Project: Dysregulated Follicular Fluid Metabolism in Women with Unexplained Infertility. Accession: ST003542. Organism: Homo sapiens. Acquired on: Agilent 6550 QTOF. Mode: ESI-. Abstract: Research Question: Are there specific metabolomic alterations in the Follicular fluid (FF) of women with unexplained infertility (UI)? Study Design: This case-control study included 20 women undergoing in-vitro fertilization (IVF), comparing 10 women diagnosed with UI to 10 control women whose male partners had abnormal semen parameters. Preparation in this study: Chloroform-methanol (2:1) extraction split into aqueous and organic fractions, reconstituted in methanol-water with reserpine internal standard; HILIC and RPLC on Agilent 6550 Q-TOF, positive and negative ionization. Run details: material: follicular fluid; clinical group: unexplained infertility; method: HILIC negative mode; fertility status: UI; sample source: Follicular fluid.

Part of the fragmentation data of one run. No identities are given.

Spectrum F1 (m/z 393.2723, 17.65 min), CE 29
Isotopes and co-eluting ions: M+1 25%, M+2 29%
103.000 54 | 112.995 100 | 118.987 39 | 119.014 24 | 130.993 27 | 140.979 28 | 160.016 50 | 171.000 28 | 175.040 87 | 190.989 19 | 219.987 50 | 231.022 24 | 245.000 70 | 250.983 80 | 268.083 31 | 269.014 53 | 274.876 51 | 276.998 38 | 293.051 30 | 294.998 32 | 295.985 51 | 304.991 42 | 327.918 33 | 328.959 61 | 328.990 32 | 351.349 32 | 353.984 55 | 377.068 37

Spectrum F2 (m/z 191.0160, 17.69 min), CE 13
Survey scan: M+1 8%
103.000 100 | 118.994 4 | 119.013 8 | 147.005 15 | 152.983 7 | 159.890 7 | 174.892 3 | 176.895 14 | 177.091 2

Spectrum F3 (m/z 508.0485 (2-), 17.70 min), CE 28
179.040 5 | 280.045 6 | 317.534 5 | 378.170 6 | 392.072 5 | 406.067 5 | 420.033 5 | 420.072 25 | 420.568 11 | 421.075 5 | 421.137 6 | 428.540 6 | 670.986 6 | 767.143 8 | 796.146 6 | 798.124 5 | 811.140 12 | 812.140 9 | 813.141 7 | 840.139 100 | 841.001 5 | 841.048 6 | 841.089 11 | 841.144 44 | 842.051 5 | 842.114 5 | 842.145 17 | 843.146 5

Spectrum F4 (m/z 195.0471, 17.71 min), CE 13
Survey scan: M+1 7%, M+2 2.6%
108.042 12 | 109.027 69 | 116.926 33 | 125.025 14 | 130.019 29 | 147.001 17 | 159.887 73 | 160.885 44 | 161.891 22 | 172.824 31 | 176.864 20 | 176.892 100 | 177.886 25 | 178.885 13 | 178.982 17 | 195.050 34

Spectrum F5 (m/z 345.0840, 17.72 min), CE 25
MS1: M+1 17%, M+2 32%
108.039 19 | 113.025 15 | 115.048 20 | 118.017 8 | 118.991 11 | 119.014 39 | 121.011 14 | 122.031 13 | 152.046 13 | 171.018 8 | 175.050 12 | 225.025 9 | 229.155 13 | 237.040 21 | 245.093 10 | 246.092 17 | 247.087 12 | 253.035 46 | 258.989 10 | 262.992 8 | 264.983 9 | 270.117 25 | 274.878 48 | 292.890 11 | 296.993 10 | 298.922 11 | 301.003 18 | 345.082 100

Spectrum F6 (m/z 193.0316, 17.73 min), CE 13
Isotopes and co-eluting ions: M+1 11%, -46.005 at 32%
103.002 100 | 104.123 9 | 111.005 17 | 116.925 38 | 119.013 8 | 122.022 9 | 122.037 3 | 124.011 13 | 128.995 12 | 129.016 40 | 143.013 3 | 147.017 5 | 150.013 12 | 155.001 9 | 159.887 49 | 160.885 16 | 165.016 5 | 174.901 20 | 175.041 14 | 176.890 87 | 177.894 8 | 193.029 17

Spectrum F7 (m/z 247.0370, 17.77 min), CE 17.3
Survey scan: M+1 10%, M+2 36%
120.982 23 | 162.024 69 | 199.918 100 | 216.903 65 | 228.928 75 | 229.919 71 | 247.038 59

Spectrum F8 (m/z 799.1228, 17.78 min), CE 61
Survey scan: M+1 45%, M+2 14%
107.036 17 | 118.024 18 | 209.044 14 | 291.034 10 | 306.007 8 | 326.069 9 | 354.059 7 | 398.065 9 | 416.991 9 | 421.003 8 | 484.083 9 | 527.070 7 | 528.078 82 | 529.082 30 | 531.100 9 | 546.104 7 | 574.103 8 | 575.110 16 | 576.111 17 | 577.111 10 | 604.106 100 | 605.111 51 | 606.070 9 | 606.119 14 | 683.150 7 | 710.134 17 | 711.143 10 | 712.143 14

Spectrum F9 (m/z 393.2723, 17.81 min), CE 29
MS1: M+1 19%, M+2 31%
141.053 42 | 149.009 43 | 159.072 55 | 162.015 28 | 162.987 51 | 214.133 18 | 228.002 35 | 238.945 59 | 239.056 29 | 276.952 35 | 312.968 55 | 313.033 63 | 345.994 100 | 373.964 42 | 374.982 27 | 376.893 55

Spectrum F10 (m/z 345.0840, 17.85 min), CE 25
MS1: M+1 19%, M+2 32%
100.074 10 | 101.020 5 | 118.028 7 | 119.014 100 | 144.067 6 | 159.973 7 | 183.067 5 | 185.050 11 | 190.987 12 | 207.032 13 | 207.169 9 | 225.044 11 | 237.010 7 | 242.025 21 | 245.060 10 | 245.092 22 | 246.091 14 | 247.087 10 | 253.028 10 | 265.008 6 | 272.014 5 | 274.876 7 | 291.096 22 | 304.099 6 | 308.009 10 | 325.985 11 | 340.213 4 | 345.084 51

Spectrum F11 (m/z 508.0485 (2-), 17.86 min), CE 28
112.895 5 | 118.028 5 | 149.092 5 | 162.405 4 | 215.006 7 | 317.604 6 | 352.819 4 | 388.034 4 | 402.979 4 | 406.070 9 | 406.576 4 | 420.072 26 | 420.572 17 | 421.072 15 | 429.073 4 | 442.563 8 | 509.960 5 | 510.220 5 | 796.137 5 | 797.103 5 | 811.138 8 | 812.145 12 | 813.141 5 | 840.142 100 | 841.034 5 | 841.145 45 | 842.142 27 | 843.145 6

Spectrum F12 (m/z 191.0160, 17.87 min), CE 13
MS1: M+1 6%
103.001 100 | 106.026 10 | 116.915 8 | 144.893 4 | 147.008 11 | 148.080 17 | 150.022 2 | 156.823 5 | 159.024 2 | 159.887 3 | 166.990 23 | 174.898 20 | 176.889 13 | 177.010 11 | 177.091 6

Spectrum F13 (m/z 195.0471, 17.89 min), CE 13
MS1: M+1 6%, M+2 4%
128.996 15 | 129.020 38 | 134.972 55 | 148.979 37 | 153.001 14 | 159.890 48 | 160.887 20 | 161.006 28 | 176.892 69 | 177.022 42 | 177.896 30 | 178.033 38 | 179.192 18 | 195.049 100

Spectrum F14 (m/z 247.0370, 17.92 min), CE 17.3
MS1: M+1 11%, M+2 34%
117.028 33 | 119.006 34 | 144.007 76 | 175.035 100 | 179.005 16 | 179.980 92 | 182.972 70

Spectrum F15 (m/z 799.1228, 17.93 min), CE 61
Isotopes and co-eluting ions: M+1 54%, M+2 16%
118.021 9 | 209.042 13 | 209.067 10 | 235.048 9 | 238.045 12 | 290.029 19 | 304.978 8 | 398.074 12 | 424.048 11 | 469.084 18 | 491.093 9 | 527.982 12 | 528.076 68 | 529.078 28 | 575.100 12 | 576.112 22 | 577.112 9 | 603.991 11 | 604.106 100 | 605.112 82 | 606.114 8 | 618.087 8 | 656.133 9 | 682.144 9 | 684.149 9 | 710.138 9 | 711.141 23 | 712.140 8

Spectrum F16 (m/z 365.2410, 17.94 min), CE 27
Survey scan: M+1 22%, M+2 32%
120.034 81 | 121.005 58 | 130.085 29 | 131.033 62 | 147.025 51 | 161.023 67 | 162.991 100 | 164.002 42 | 169.012 91 | 197.102 54 | 203.006 83 | 206.155 59 | 216.055 36 | 238.047 97 | 245.022 75 | 252.989 46 | 253.089 72 | 274.876 34 | 276.877 29 | 277.045 76 | 285.038 29 | 295.988 31 | 311.176 56 | 318.965 42 | 326.998 44 | 327.999 40 | 332.251 29 | 350.970 39

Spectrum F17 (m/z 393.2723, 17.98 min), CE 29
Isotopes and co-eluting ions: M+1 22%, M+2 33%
156.976 100 | 158.064 25 | 163.992 17 | 174.023 13 | 185.966 42 | 254.980 69 | 272.062 42 | 274.980 28 | 277.790 9 | 293.028 37 | 298.940 37 | 315.994 42 | 326.979 34 | 339.192 13 | 355.003 46

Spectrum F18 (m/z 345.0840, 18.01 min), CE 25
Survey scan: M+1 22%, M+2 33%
101.055 12 | 108.018 41 | 111.009 15 | 119.014 68 | 119.988 28 | 120.011 100 | 159.059 16 | 162.015 27 | 168.004 11 | 169.012 24 | 183.028 16 | 202.047 15 | 205.007 36 | 210.052 30 | 221.980 12 | 231.030 15 | 232.020 19 | 245.091 46 | 254.031 13 | 276.096 16 | 285.989 24 | 295.070 29 | 303.109 16 | 306.990 11 | 324.986 16 | 325.941 32 | 326.985 18 | 345.083 99

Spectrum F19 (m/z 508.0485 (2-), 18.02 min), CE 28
118.026 5 | 134.024 7 | 152.979 8 | 208.028 5 | 278.008 5 | 279.177 9 | 325.257 6 | 376.574 5 | 382.051 5 | 383.056 6 | 384.576 7 | 397.541 5 | 398.147 5 | 398.577 7 | 406.575 5 | 408.069 6 | 420.071 32 | 420.115 5 | 420.519 6 | 420.568 17 | 490.987 5 | 784.123 5 | 796.156 7 | 811.135 8 | 840.143 100 | 840.256 5 | 841.141 57 | 842.147 17

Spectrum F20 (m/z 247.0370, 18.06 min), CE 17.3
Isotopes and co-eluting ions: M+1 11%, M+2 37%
112.009 51 | 126.160 47 | 143.006 13 | 146.019 52 | 154.019 46 | 175.036 100 | 177.048 85

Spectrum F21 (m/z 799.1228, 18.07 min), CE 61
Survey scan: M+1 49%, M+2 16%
118.026 11 | 196.999 9 | 209.048 8 | 238.044 11 | 323.162 7 | 325.068 8 | 337.975 6 | 355.067 8 | 398.075 13 | 440.069 7 | 461.081 9 | 485.093 9 | 527.056 6 | 528.076 64 | 529.082 18 | 530.085 9 | 575.110 7 | 576.066 6 | 576.109 9 | 603.109 9 | 604.110 100 | 605.110 44 | 606.114 12 | 682.140 15 | 683.149 7 | 684.146 9 | 710.139 10 | 711.139 18

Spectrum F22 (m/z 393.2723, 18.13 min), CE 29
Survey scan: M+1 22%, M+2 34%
107.038 30 | 110.017 20 | 118.021 16 | 119.018 10 | 134.023 13 | 135.066 100 | 166.024 30 | 181.070 64 | 210.997 19 | 230.999 70 | 231.167 45 | 244.072 6 | 248.995 79 | 259.174 68 | 260.999 13 | 279.002 66 | 314.965 16 | 324.979 37 | 332.683 16 | 339.167 28 | 353.965 27 | 355.992 13 | 375.791 30

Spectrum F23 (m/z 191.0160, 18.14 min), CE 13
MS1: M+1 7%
102.988 20 | 103.001 100 | 103.044 3 | 104.992 17 | 109.028 8 | 110.998 26 | 119.013 21 | 121.060 10 | 144.977 7 | 147.001 10 | 157.026 12 | 157.900 19 | 159.886 22 | 175.033 31 | 176.888 14

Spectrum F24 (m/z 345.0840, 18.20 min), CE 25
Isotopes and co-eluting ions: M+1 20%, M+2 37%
110.032 8 | 118.024 9 | 119.013 100 | 120.016 22 | 123.001 10 | 130.984 8 | 131.034 11 | 134.015 13 | 145.002 10 | 162.042 10 | 169.007 9 | 171.000 10 | 195.039 12 | 237.035 10 | 245.062 12 | 245.090 14 | 253.035 18 | 257.047 8 | 264.082 9 | 267.981 8 | 276.941 13 | 279.003 10 | 285.048 10 | 303.084 10 | 309.048 9 | 311.015 13 | 325.104 10 | 345.081 48

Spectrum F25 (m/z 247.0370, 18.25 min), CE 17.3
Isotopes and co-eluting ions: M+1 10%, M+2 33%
111.009 91 | 133.062 65 | 175.040 56 | 177.008 95 | 200.991 100

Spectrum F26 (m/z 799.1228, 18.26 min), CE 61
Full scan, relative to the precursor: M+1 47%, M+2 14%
107.036 16 | 118.028 23 | 134.021 12 | 290.024 11 | 291.988 8 | 424.049 9 | 429.065 9 | 431.094 10 | 446.109 10 | 457.062 8 | 460.092 9 | 461.096 12 | 484.084 9 | 516.001 9 | 528.078 66 | 529.078 20 | 564.980 12 | 575.097 9 | 576.111 14 | 604.104 100 | 605.049 8 | 605.111 45 | 606.110 14 | 655.152 16 | 682.142 19 | 683.150 12 | 710.136 15 | 711.135 26

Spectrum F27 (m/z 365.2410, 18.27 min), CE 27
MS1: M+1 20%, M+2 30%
101.006 38 | 130.078 52 | 164.003 75 | 169.012 59 | 178.973 62 | 202.020 30 | 202.114 46 | 202.134 23 | 202.987 72 | 205.150 53 | 207.998 86 | 215.006 89 | 223.034 63 | 232.999 77 | 238.047 90 | 253.078 34 | 260.982 25 | 269.065 57 | 302.985 54 | 309.146 100 | 317.994 46 | 324.998 46 | 326.981 89 | 328.978 18 | 329.225 49 | 330.024 21 | 346.997 41 | 359.416 45

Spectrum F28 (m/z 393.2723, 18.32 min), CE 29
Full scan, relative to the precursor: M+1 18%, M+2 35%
107.035 45 | 154.988 57 | 204.981 48 | 206.152 35 | 227.990 81 | 228.991 75 | 238.043 17 | 275.269 45 | 290.981 39 | 305.004 93 | 306.952 60 | 326.986 49 | 328.988 56 | 330.039 100 | 333.973 37 | 353.055 51 | 359.426 10 | 374.921 19

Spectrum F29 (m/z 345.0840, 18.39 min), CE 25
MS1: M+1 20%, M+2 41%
119.015 100 | 120.993 9 | 122.023 20 | 124.039 10 | 145.048 13 | 151.111 14 | 180.981 16 | 191.049 15 | 208.033 9 | 225.036 9 | 236.995 9 | 237.043 5 | 238.037 5 | 245.095 18 | 253.032 31 | 258.055 19 | 273.089 16 | 285.978 5 | 291.104 18 | 293.183 5 | 299.010 11 | 301.022 17 | 303.111 7 | 304.974 12 | 308.956 11 | 309.044 13 | 310.033 13 | 326.992 4

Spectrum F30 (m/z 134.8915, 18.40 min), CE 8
100.102 1 | 100.923 20 | 101.921 6 | 134.892 100

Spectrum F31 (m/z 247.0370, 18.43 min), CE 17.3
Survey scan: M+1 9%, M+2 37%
111.079 51 | 155.974 76 | 175.026 93 | 175.040 100

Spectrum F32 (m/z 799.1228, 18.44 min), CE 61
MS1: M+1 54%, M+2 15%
118.028 14 | 209.044 9 | 209.070 15 | 237.035 7 | 246.036 8 | 300.073 6 | 307.200 12 | 340.972 8 | 355.071 7 | 397.065 11 | 398.070 14 | 424.012 8 | 491.094 7 | 528.078 55 | 529.077 18 | 530.080 20 | 575.022 6 | 576.109 8 | 578.114 7 | 603.091 7 | 604.105 100 | 605.104 40 | 606.117 13 | 656.151 7 | 682.136 10 | 683.146 16 | 710.127 11 | 711.142 24

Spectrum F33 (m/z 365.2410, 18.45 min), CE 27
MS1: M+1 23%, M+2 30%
111.009 36 | 119.014 53 | 124.040 49 | 129.015 42 | 130.078 50 | 130.990 100 | 160.018 28 | 170.986 66 | 182.056 57 | 193.172 62 | 196.979 54 | 197.009 45 | 220.007 55 | 238.047 27 | 245.000 25 | 251.198 51 | 256.040 23 | 263.021 72 | 270.080 54 | 281.039 60 | 286.986 43 | 288.109 100 | 291.067 31 | 306.985 38 | 310.065 64 | 311.165 87 | 327.987 20 | 329.229 86

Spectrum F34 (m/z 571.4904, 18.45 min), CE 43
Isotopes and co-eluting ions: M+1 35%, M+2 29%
111.079 27 | 112.978 33 | 134.022 62 | 179.885 25 | 187.099 100 | 199.151 41 | 201.126 62 | 205.086 40 | 238.042 57 | 239.099 45 | 277.177 29 | 278.031 46 | 290.031 28 | 296.990 29 | 306.019 31 | 316.043 30 | 347.171 34 | 354.935 45 | 358.928 26 | 380.926 41 | 394.984 32 | 425.245 28 | 431.998 37 | 445.262 28 | 459.012 67 | 494.982 27 | 501.935 73 | 529.056 32

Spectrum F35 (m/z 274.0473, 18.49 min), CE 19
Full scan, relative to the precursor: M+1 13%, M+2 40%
101.020 81 | 101.044 6 | 119.006 77 | 119.021 17 | 125.093 13 | 131.027 41 | 145.002 8 | 146.023 58 | 150.005 49 | 157.080 41 | 159.011 47 | 161.003 34 | 174.051 36 | 177.035 27 | 188.994 35 | 189.992 30 | 190.024 41 | 202.055 100 | 210.001 62 | 216.028 38 | 216.992 24 | 249.012 66 | 259.111 34

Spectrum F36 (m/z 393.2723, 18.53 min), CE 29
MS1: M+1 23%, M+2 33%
153.194 39 | 181.080 31 | 188.014 47 | 196.099 32 | 256.008 78 | 270.971 14 | 290.986 49 | 309.060 63 | 326.953 66 | 333.980 85 | 339.200 41 | 355.959 40 | 373.984 100 | 375.973 75

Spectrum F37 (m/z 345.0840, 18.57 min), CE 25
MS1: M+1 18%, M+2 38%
101.058 20 | 107.033 15 | 119.014 100 | 120.015 21 | 121.024 22 | 145.048 25 | 166.985 20 | 203.165 15 | 207.997 46 | 211.994 15 | 242.984 16 | 245.094 38 | 246.015 16 | 253.035 42 | 259.071 19 | 276.077 18 | 276.982 15 | 278.933 12 | 283.070 23 | 283.211 12 | 291.090 17 | 303.103 12 | 305.015 15 | 306.994 22 | 316.035 15 | 326.990 31 | 327.079 12 | 345.082 61

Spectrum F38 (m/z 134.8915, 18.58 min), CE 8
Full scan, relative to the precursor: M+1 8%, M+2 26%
100.925 28 | 101.922 10 | 108.014 14 | 134.891 100

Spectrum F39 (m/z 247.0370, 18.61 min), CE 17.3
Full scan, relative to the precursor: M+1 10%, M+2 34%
162.019 100 | 175.021 74 | 187.956 97 | 192.102 38 | 204.020 19 | 220.995 45 | 233.048 98

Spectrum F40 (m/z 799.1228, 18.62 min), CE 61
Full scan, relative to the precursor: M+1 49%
107.037 6 | 118.028 11 | 124.023 7 | 134.021 8 | 209.066 12 | 216.110 6 | 239.834 8 | 246.037 7 | 292.999 7 | 325.057 7 | 342.033 7 | 355.059 13 | 398.070 8 | 402.091 6 | 424.046 10 | 425.052 6 | 446.111 7 | 528.077 78 | 529.078 27 | 575.099 9 | 604.107 100 | 605.110 41 | 606.057 6 | 606.116 10 | 683.148 24 | 710.126 8 | 711.144 14 | 712.145 9

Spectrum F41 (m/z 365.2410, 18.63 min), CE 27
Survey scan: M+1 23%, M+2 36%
108.866 44 | 109.022 32 | 122.015 83 | 130.076 48 | 157.039 38 | 160.002 70 | 164.003 93 | 171.991 48 | 199.022 79 | 200.987 43 | 212.147 56 | 217.002 35 | 226.017 36 | 238.052 100 | 241.097 52 | 250.046 27 | 251.977 48 | 261.061 50 | 277.057 33 | 283.997 26 | 286.048 32 | 295.064 32 | 304.177 52 | 311.065 46 | 318.966 32 | 325.953 34 | 328.959 41 | 348.991 33

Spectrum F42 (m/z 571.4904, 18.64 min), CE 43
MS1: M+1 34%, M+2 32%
119.015 70 | 121.009 47 | 138.998 37 | 177.054 42 | 179.035 39 | 187.094 100 | 213.053 43 | 221.037 58 | 224.978 45 | 261.127 41 | 268.974 36 | 296.993 71 | 310.000 41 | 327.993 45 | 367.989 45 | 384.003 74 | 392.139 37 | 406.969 47 | 407.975 47 | 428.985 41 | 432.954 43 | 433.993 90 | 458.086 42 | 463.258 40 | 483.959 44 | 484.043 36 | 506.099 41 | 528.077 46

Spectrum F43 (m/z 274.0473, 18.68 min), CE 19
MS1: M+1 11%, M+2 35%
109.999 74 | 119.974 100 | 123.041 19 | 146.019 28 | 149.894 41 | 159.049 50 | 198.993 64 | 203.055 89 | 205.993 41 | 206.980 39 | 230.041 58 | 243.971 51 | 248.002 22 | 255.023 63 | 255.065 8

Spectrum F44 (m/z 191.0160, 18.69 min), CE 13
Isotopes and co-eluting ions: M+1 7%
103.001 100 | 106.004 10 | 106.040 6 | 113.014 9 | 132.015 11 | 136.925 8 | 147.007 37 | 147.025 17 | 159.882 6 | 175.052 3 | 176.892 3

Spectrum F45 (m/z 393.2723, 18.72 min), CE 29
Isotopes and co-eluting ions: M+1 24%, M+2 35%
120.970 55 | 154.990 24 | 170.847 33 | 201.037 65 | 201.106 26 | 220.985 20 | 237.044 22 | 254.971 100 | 255.002 16 | 268.038 38 | 290.981 46 | 306.141 32 | 307.965 31 | 308.057 58 | 314.142 19 | 314.977 80 | 316.951 24 | 323.187 40 | 330.976 32 | 335.872 50 | 339.192 52

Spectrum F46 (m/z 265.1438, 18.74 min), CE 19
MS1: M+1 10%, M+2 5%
107.032 4 | 108.989 4 | 110.030 5 | 111.007 31 | 117.032 7 | 133.027 10 | 133.062 1 | 139.003 6 | 146.032 7 | 177.008 2 | 177.045 4 | 181.000 5 | 182.978 1 | 184.025 3 | 194.984 6 | 206.005 4 | 217.997 2 | 220.982 3 | 232.999 3 | 240.087 3 | 244.979 3 | 247.998 2 | 265.143 100

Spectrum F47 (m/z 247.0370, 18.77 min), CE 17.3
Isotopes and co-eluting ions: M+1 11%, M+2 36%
146.996 10 | 175.030 55 | 206.989 100

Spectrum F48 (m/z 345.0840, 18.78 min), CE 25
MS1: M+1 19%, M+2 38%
106.026 12 | 112.038 14 | 113.021 22 | 115.050 18 | 116.994 25 | 119.014 100 | 135.904 12 | 162.072 11 | 170.041 9 | 176.019 35 | 180.036 10 | 214.106 21 | 233.978 21 | 236.979 11 | 243.003 23 | 245.087 29 | 246.086 18 | 247.101 26 | 253.033 34 | 254.038 23 | 264.073 15 | 284.144 15 | 287.009 14 | 303.082 15 | 318.001 18 | 325.985 10 | 328.981 18 | 345.082 65

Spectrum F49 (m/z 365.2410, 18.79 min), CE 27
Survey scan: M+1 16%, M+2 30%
118.029 25 | 129.053 40 | 132.031 36 | 154.946 81 | 163.018 46 | 163.997 96 | 165.004 19 | 175.028 46 | 205.153 28 | 216.115 40 | 216.981 40 | 221.140 50 | 238.028 50 | 238.977 33 | 239.047 100 | 240.002 22 | 244.984 44 | 247.985 25 | 265.022 22 | 278.967 23 | 284.975 31 | 285.183 52 | 299.060 28 | 302.975 23 | 310.279 27 | 311.155 39 | 317.962 40 | 351.094 18

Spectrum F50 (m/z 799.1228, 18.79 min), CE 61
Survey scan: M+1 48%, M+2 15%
110.886 9 | 111.078 10 | 118.027 15 | 135.990 7 | 209.072 9 | 254.042 8 | 290.028 8 | 338.001 7 | 338.061 12 | 339.052 9 | 382.057 9 | 398.071 7 | 424.046 8 | 484.089 7 | 528.022 9 | 528.077 89 | 529.076 24 | 530.077 11 | 575.105 18 | 576.095 11 | 591.092 10 | 604.107 100 | 605.110 31 | 682.139 12 | 683.144 21 | 710.138 9 | 711.094 7 | 711.140 18

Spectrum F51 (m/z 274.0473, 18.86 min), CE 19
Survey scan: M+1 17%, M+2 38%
105.011 20 | 135.001 57 | 159.001 39 | 181.096 22 | 183.002 82 | 188.081 38 | 201.941 12 | 202.020 35 | 202.060 36 | 203.051 50 | 203.985 100 | 204.005 36 | 204.065 19 | 213.065 24 | 214.088 53 | 217.987 21 | 230.011 21 | 231.045 60 | 244.983 14 | 246.895 18 | 254.984 62 | 255.987 47 | 257.000 45 | 257.925 7 | 258.921 65
